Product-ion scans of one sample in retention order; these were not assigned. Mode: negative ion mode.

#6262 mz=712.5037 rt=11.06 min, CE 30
283.267	100

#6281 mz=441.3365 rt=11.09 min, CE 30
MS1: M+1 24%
441.342	100
145.028	52
117.034	14

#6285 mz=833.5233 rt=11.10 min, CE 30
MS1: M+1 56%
833.523	100

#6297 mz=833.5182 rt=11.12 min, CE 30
833.519	100

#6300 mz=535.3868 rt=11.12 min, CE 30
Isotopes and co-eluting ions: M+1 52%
455.237	100

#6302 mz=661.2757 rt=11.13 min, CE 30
255.234	100
171.006	39
152.995	31

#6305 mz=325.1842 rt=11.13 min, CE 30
325.186	94
183.012	100

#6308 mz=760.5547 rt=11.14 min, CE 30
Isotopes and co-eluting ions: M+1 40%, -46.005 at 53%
714.556	100

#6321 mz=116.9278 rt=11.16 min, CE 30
100.926	100

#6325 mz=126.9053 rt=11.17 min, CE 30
126.905	100

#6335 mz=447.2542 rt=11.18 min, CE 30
279.234	100

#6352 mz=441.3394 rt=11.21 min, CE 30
441.336	100
145.031	78

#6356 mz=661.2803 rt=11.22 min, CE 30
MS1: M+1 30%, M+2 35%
433.236	21
255.233	100
171.007	70
152.995	49

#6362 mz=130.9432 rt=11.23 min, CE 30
100.934	100

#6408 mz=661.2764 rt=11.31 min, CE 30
433.238	62
171.008	100
152.996	77

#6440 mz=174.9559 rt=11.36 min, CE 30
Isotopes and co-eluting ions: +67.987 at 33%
118.965	100

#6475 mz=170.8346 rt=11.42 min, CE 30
153.081	100

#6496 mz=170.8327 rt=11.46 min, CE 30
151.960	100

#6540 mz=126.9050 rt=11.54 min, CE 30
126.904	100

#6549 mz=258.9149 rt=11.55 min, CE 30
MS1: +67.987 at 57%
102.948	100

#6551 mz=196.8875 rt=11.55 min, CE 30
152.894	100

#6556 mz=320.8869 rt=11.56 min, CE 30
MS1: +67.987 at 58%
146.963	100

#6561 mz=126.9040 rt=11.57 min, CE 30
126.905	100

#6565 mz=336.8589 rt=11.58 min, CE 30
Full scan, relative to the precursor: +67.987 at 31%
102.948	100

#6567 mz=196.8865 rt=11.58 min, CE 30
152.895	100

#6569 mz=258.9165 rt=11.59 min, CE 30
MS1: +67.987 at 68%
102.948	100

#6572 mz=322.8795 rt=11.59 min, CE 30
102.948	100

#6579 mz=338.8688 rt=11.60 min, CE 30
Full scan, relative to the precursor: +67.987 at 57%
102.948	100

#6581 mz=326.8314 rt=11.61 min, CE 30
136.909	100
118.569	34
102.949	93

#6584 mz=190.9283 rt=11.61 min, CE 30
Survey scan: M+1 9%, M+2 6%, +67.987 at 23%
102.948	100

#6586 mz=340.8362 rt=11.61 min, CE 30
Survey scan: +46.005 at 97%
129.021	100

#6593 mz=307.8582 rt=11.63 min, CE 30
173.870	100

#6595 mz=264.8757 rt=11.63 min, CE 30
152.895	100

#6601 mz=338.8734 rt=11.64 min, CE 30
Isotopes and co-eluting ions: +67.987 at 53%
102.948	100

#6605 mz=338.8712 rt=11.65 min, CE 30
102.948	100

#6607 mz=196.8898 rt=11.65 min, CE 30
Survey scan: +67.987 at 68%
152.895	100

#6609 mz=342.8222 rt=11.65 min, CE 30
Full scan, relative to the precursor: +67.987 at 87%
208.843	59
152.893	100
135.265	21

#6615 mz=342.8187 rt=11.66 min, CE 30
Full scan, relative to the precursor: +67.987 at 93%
152.894	100

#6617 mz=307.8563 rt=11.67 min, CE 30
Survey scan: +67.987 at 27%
129.881	100

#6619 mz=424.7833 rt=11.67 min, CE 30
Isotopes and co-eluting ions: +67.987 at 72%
268.848	60
250.839	71
206.852	100
173.942	30

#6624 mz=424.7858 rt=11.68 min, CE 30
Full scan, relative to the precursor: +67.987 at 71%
268.847	100

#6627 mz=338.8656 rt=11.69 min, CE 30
130.889	100

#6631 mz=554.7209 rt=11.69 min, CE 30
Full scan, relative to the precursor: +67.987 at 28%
364.800	100

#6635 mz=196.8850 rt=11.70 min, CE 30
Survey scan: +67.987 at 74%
152.895	100

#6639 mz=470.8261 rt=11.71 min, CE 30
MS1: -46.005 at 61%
365.361	28
146.938	100

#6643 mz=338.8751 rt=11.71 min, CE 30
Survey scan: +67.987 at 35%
174.880	61
130.888	100
128.874	21
102.949	44

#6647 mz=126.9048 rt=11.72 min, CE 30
126.904	100

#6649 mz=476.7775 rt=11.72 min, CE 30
301.279	100

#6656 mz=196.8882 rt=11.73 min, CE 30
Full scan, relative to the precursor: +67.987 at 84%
152.896	100

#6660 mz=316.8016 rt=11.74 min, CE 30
126.881	100

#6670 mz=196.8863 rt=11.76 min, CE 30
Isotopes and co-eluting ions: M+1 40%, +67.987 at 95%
152.895	100

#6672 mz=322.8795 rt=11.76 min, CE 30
131.078	23
102.948	100

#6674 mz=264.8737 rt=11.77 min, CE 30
152.895	100

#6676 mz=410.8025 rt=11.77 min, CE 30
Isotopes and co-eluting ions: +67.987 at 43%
222.842	100

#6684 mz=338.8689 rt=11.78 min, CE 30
146.938	100
130.888	72
104.576	35

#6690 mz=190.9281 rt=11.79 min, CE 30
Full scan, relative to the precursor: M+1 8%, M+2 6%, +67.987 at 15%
102.949	100
100.933	43

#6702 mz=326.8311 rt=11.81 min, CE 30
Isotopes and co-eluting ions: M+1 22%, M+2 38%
136.909	83
102.948	100

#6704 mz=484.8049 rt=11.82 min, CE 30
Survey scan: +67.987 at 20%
249.711	100

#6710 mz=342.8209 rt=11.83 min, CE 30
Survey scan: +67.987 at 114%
152.895	100

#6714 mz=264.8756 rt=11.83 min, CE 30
152.896	100

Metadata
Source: Ipomoea batatas
MS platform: Shimadzu LCMS-9030
Preparation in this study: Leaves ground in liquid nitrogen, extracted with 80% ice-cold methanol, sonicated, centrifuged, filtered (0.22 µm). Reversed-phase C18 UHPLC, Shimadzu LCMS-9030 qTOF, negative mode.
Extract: 80% methanol
Method: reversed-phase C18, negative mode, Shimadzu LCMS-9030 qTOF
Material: leaves
Strain: Blesbok
Run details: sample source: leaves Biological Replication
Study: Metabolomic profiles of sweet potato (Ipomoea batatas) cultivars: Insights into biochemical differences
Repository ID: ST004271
